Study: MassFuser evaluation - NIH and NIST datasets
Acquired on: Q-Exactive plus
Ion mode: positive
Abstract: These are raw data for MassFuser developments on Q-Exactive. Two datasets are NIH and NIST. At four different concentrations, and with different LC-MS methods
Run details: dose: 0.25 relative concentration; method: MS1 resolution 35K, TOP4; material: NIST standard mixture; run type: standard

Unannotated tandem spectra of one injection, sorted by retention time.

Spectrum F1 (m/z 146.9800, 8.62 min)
	64.928 ... 12
	84.960 ... 10
	88.953 ... 2
	105.954 ... 10
	118.967 ... 7
	122.019 ... 8
	123.965 ... 100
	124.015 ... 38
	142.026 ... 2
	146.981 ... 4

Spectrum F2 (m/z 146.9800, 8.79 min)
	64.928 ... 15
	84.960 ... 7
	105.954 ... 7
	118.968 ... 4
	122.019 ... 7
	122.970 ... 4
	123.965 ... 100
	124.015 ... 37
	142.026 ... 2
	146.981 ... 5

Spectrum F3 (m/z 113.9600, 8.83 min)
	62.024 ... 6
	71.030 ... 100
	72.938 ... 31
	79.055 ... 5
	80.035 ... 19
	90.001 ... 10
	90.948 ... 17
	91.001 ... 13
	96.081 ... 11
	99.006 ... 6

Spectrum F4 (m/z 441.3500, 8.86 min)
	59.050 ... 22
	89.047 ... 5
	190.201 ... 6
	230.837 ... 6
	441.346 ... 100

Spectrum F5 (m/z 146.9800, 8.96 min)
	64.928 ... 12
	84.960 ... 7
	88.953 ... 4
	97.008 ... 2
	105.954 ... 10
	118.967 ... 5
	122.019 ... 5
	123.965 ... 100
	124.015 ... 32
	146.981 ... 5

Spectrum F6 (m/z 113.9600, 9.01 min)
	62.024 ... 6
	71.029 ... 100
	72.937 ... 31
	80.035 ... 19
	90.001 ... 9
	90.948 ... 14
	91.001 ... 16
	96.081 ... 10
	100.006 ... 4
	108.958 ... 4

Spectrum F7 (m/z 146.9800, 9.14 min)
	64.928 ... 12
	84.960 ... 9
	97.008 ... 2
	105.954 ... 10
	118.968 ... 4
	122.020 ... 4
	123.965 ... 100
	124.015 ... 38
	142.026 ... 2
	146.981 ... 5

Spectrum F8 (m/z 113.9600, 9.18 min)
	71.030 ... 100
	72.938 ... 28
	79.054 ... 5
	80.035 ... 18
	90.001 ... 6
	90.948 ... 10
	91.001 ... 9
	96.081 ... 8
	99.006 ... 5
	113.964 ... 4

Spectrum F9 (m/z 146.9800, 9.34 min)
	64.928 ... 16
	84.960 ... 7
	88.953 ... 4
	105.954 ... 9
	118.968 ... 5
	122.019 ... 5
	123.965 ... 100
	124.015 ... 39
	142.026 ... 5
	146.981 ... 2

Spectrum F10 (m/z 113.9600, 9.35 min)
	62.024 ... 5
	71.029 ... 100
	72.938 ... 34
	79.055 ... 5
	80.035 ... 18
	90.001 ... 8
	90.948 ... 13
	91.001 ... 16
	96.081 ... 10
	99.006 ... 7

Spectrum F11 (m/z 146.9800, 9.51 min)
	64.928 ... 14
	84.960 ... 9
	88.953 ... 4
	105.954 ... 11
	118.967 ... 6
	122.020 ... 2
	123.965 ... 100
	124.015 ... 33
	142.026 ... 2
	146.981 ... 4

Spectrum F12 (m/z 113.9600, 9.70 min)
	62.024 ... 5
	71.029 ... 100
	72.937 ... 24
	80.035 ... 22
	90.001 ... 13
	90.948 ... 10
	91.001 ... 17
	96.081 ... 9
	99.006 ... 5
	100.024 ... 5

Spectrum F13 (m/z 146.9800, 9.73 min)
	64.928 ... 17
	83.013 ... 4
	84.960 ... 9
	88.953 ... 4
	105.954 ... 10
	118.968 ... 4
	123.965 ... 100
	124.015 ... 33
	142.026 ... 4
	146.981 ... 5

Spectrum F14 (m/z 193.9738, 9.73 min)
	58.066 ... 33
	58.961 ... 2
	107.049 ... 3
	135.044 ... 100
	170.974 ... 2

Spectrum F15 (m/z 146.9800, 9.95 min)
	64.928 ... 14
	83.013 ... 2
	84.960 ... 7
	88.953 ... 2
	105.954 ... 9
	118.967 ... 4
	123.965 ... 100
	124.015 ... 33
	142.026 ... 2
	146.981 ... 2

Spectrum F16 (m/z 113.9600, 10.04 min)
	62.024 ... 5
	71.029 ... 100
	72.937 ... 26
	79.055 ... 5
	80.035 ... 19
	90.001 ... 10
	90.948 ... 13
	91.001 ... 15
	96.081 ... 8
	99.006 ... 5

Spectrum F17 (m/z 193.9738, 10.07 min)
	58.066 ... 33
	58.961 ... 2
	107.049 ... 4
	135.044 ... 100
	142.979 ... 2
	170.973 ... 2

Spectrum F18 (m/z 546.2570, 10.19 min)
	124.938 ... 81
	142.948 ... 16
	167.980 ... 100
	184.075 ... 14
	185.990 ... 36
	204.001 ... 13
	216.984 ... 7
	234.997 ... 6
	485.204 ... 23
	546.258 ... 75

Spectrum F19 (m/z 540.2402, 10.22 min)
	172.953 ... 8
	197.984 ... 8
	210.968 ... 5
	228.979 ... 19
	335.301 ... 4
	343.195 ... 35
	473.953 ... 4
	479.188 ... 100
	480.194 ... 6
	497.202 ... 24

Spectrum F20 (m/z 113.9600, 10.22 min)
	62.024 ... 6
	71.030 ... 100
	72.938 ... 30
	80.035 ... 21
	90.001 ... 10
	90.948 ... 11
	91.001 ... 15
	96.081 ... 9
	99.006 ... 7
	100.006 ... 5

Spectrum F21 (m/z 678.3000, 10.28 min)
	86.097 ... 40
	146.982 ... 100
	148.991 ... 4
	225.927 ... 5
	337.274 ... 32
	474.736 ... 4
	483.248 ... 28
	484.249 ... 4
	542.325 ... 44
	628.489 ... 4

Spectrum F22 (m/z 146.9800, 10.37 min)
	64.928 ... 15
	84.960 ... 8
	88.953 ... 3
	105.954 ... 9
	118.968 ... 5
	121.966 ... 2
	122.019 ... 3
	123.965 ... 100
	124.015 ... 29
	146.981 ... 2

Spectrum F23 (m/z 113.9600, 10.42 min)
	62.024 ... 5
	71.029 ... 100
	72.938 ... 28
	79.055 ... 5
	80.035 ... 22
	90.001 ... 12
	90.948 ... 11
	91.001 ... 13
	96.081 ... 10
	99.006 ... 7

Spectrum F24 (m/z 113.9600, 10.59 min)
	62.024 ... 5
	71.029 ... 100
	72.937 ... 19
	80.035 ... 17
	90.001 ... 12
	90.948 ... 9
	91.001 ... 17
	96.081 ... 9
	99.006 ... 8
	100.006 ... 4

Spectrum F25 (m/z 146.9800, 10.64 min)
	64.928 ... 13
	84.960 ... 6
	88.953 ... 3
	105.954 ... 10
	118.968 ... 4
	122.970 ... 1
	123.965 ... 100
	124.015 ... 26
	142.026 ... 3
	146.981 ... 3

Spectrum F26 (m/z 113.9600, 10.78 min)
	71.029 ... 100
	72.937 ... 20
	79.054 ... 3
	80.035 ... 22
	90.001 ... 10
	90.948 ... 9
	91.001 ... 16
	96.081 ... 7
	99.006 ... 6
	100.006 ... 4

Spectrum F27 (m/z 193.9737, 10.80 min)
	58.066 ... 33
	58.961 ... 2
	59.050 ... 2
	107.049 ... 4
	135.044 ... 100
	170.973 ... 1

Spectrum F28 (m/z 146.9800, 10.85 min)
	64.928 ... 14
	84.960 ... 7
	105.954 ... 9
	118.967 ... 5
	121.966 ... 3
	122.019 ... 3
	123.965 ... 100
	124.015 ... 24
	142.026 ... 4
	146.981 ... 4

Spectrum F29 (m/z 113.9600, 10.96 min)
	62.024 ... 4
	71.029 ... 100
	72.937 ... 24
	80.035 ... 22
	90.001 ... 15
	90.948 ... 10
	91.001 ... 19
	96.081 ... 8
	99.006 ... 7
	100.006 ... 6

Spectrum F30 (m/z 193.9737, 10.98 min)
	58.066 ... 30
	58.961 ... 2
	107.049 ... 5
	135.044 ... 100
	148.977 ... 1
	170.973 ... 2

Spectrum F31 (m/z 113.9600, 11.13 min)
	71.029 ... 100
	72.937 ... 20
	79.055 ... 4
	80.035 ... 16
	90.001 ... 13
	90.948 ... 7
	91.001 ... 16
	96.081 ... 7
	99.006 ... 8
	100.006 ... 5

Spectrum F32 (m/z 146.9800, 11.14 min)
	64.928 ... 14
	84.960 ... 5
	88.953 ... 2
	105.954 ... 7
	118.967 ... 5
	121.966 ... 3
	123.965 ... 100
	124.015 ... 23
	142.026 ... 4
	146.981 ... 4

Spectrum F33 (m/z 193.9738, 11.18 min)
	58.066 ... 32
	58.961 ... 2
	99.987 ... 2
	107.049 ... 5
	135.044 ... 100
	170.974 ... 2

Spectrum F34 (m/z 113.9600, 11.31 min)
	62.024 ... 5
	71.030 ... 100
	72.938 ... 20
	80.035 ... 21
	90.001 ... 10
	90.948 ... 10
	91.001 ... 18
	96.081 ... 8
	99.006 ... 5
	100.006 ... 6

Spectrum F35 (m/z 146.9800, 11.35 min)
	64.928 ... 13
	84.960 ... 4
	92.018 ... 2
	105.954 ... 10
	118.968 ... 4
	121.966 ... 2
	123.965 ... 100
	124.015 ... 20
	142.026 ... 3
	146.981 ... 4

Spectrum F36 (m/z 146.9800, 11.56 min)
	64.928 ... 15
	84.960 ... 6
	88.953 ... 3
	105.954 ... 8
	118.968 ... 5
	121.966 ... 3
	122.970 ... 3
	123.965 ... 100
	124.015 ... 18
	146.981 ... 4

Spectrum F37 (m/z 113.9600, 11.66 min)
	62.024 ... 6
	71.029 ... 100
	72.937 ... 17
	80.035 ... 20
	90.001 ... 12
	90.948 ... 7
	91.001 ... 15
	96.081 ... 6
	99.006 ... 7
	100.006 ... 4

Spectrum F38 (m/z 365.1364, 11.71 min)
	72.011 ... 5
	80.948 ... 9
	206.929 ... 41
	224.940 ... 14
	365.137 ... 100

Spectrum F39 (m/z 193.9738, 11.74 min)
	58.066 ... 31
	58.961 ... 3
	107.049 ... 5
	135.044 ... 100
	170.973 ... 2

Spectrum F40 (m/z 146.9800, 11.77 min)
	64.928 ... 13
	83.013 ... 1
	84.960 ... 4
	105.954 ... 8
	118.968 ... 4
	121.966 ... 3
	123.965 ... 100
	124.015 ... 20
	142.026 ... 2
	146.980 ... 3

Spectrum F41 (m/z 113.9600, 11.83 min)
	71.029 ... 100
	72.937 ... 21
	80.035 ... 19
	90.001 ... 16
	90.948 ... 9
	91.001 ... 20
	96.081 ... 6
	99.006 ... 7
	100.006 ... 7
	100.024 ... 5

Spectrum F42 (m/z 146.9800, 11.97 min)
	64.928 ... 15
	83.013 ... 1
	84.960 ... 4
	105.954 ... 10
	118.968 ... 5
	121.966 ... 4
	122.019 ... 1
	123.965 ... 100
	124.015 ... 16
	146.981 ... 5

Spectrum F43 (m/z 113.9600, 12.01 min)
	62.024 ... 4
	71.029 ... 100
	72.938 ... 16
	80.035 ... 13
	90.001 ... 13
	90.948 ... 9
	91.001 ... 19
	96.081 ... 6
	99.006 ... 8
	100.006 ... 8

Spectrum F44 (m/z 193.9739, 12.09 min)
	58.066 ... 29
	58.961 ... 2
	107.049 ... 4
	135.044 ... 100
	148.977 ... 2
	170.973 ... 2

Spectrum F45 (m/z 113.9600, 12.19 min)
	71.029 ... 100
	72.937 ... 19
	80.035 ... 19
	90.001 ... 18
	90.948 ... 8
	91.001 ... 18
	96.081 ... 5
	99.006 ... 8
	100.006 ... 5
	100.024 ... 5

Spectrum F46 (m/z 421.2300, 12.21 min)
	54.981 ... 4
	80.948 ... 11
	146.982 ... 32
	221.056 ... 7
	321.143 ... 30
	421.234 ... 100

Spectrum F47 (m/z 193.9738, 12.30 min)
	58.066 ... 28
	58.961 ... 2
	107.049 ... 4
	135.044 ... 100

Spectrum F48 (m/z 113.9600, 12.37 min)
	62.024 ... 4
	71.029 ... 100
	72.937 ... 18
	80.035 ... 19
	90.001 ... 12
	90.948 ... 10
	91.001 ... 22
	99.006 ... 10
	100.006 ... 6
	100.024 ... 4

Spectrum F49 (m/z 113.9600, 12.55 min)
	62.024 ... 5
	71.030 ... 100
	72.938 ... 20
	80.035 ... 18
	90.001 ... 19
	90.948 ... 8
	91.001 ... 20
	96.081 ... 5
	99.006 ... 10
	100.006 ... 8

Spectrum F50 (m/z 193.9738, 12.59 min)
	58.066 ... 33
	58.961 ... 2
	107.049 ... 4
	135.044 ... 100

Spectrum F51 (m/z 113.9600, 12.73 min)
	62.024 ... 4
	71.029 ... 100
	72.938 ... 16
	80.035 ... 22
	90.001 ... 16
	90.948 ... 9
	91.001 ... 19
	96.081 ... 5
	99.006 ... 9
	100.006 ... 6

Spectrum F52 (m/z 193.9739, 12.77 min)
	58.066 ... 32
	58.961 ... 2
	59.050 ... 2
	99.987 ... 2
	107.050 ... 3
	135.044 ... 100
	170.973 ... 2

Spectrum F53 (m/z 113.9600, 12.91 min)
	67.030 ... 4
	71.030 ... 100
	72.938 ... 19
	79.054 ... 5
	80.035 ... 18
	90.001 ... 18
	90.948 ... 7
	91.001 ... 20
	96.081 ... 6
	99.006 ... 10

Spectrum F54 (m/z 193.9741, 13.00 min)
	58.066 ... 32
	107.049 ... 4
	135.044 ... 100

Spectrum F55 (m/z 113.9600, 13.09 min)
	71.030 ... 100
	71.930 ... 5
	72.938 ... 21
	80.035 ... 22
	90.001 ... 20
	90.948 ... 7
	91.001 ... 18
	96.081 ... 7
	99.006 ... 12
	100.006 ... 8

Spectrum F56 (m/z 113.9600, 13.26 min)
	62.024 ... 5
	71.030 ... 100
	72.938 ... 19
	80.035 ... 22
	90.001 ... 21
	90.948 ... 8
	91.001 ... 20
	96.081 ... 5
	99.006 ... 10
	100.006 ... 8

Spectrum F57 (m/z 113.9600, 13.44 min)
	69.070 ... 5
	71.029 ... 100
	72.937 ... 21
	80.035 ... 17
	90.001 ... 21
	90.948 ... 8
	91.001 ... 23
	96.081 ... 4
	99.006 ... 12
	100.006 ... 5

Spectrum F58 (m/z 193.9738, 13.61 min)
	58.066 ... 29
	107.049 ... 4
	135.044 ... 100

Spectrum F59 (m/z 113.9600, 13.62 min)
	67.030 ... 4
	71.029 ... 100
	72.938 ... 17
	80.035 ... 18
	90.001 ... 22
	90.948 ... 7
	91.001 ... 25
	96.081 ... 5
	99.006 ... 14
	100.006 ... 7

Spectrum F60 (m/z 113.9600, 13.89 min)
	67.030 ... 4
	71.029 ... 100
	72.937 ... 16
	80.035 ... 19
	90.001 ... 16
	90.948 ... 6
	91.001 ... 19
	96.081 ... 4
	99.006 ... 11
	100.006 ... 6
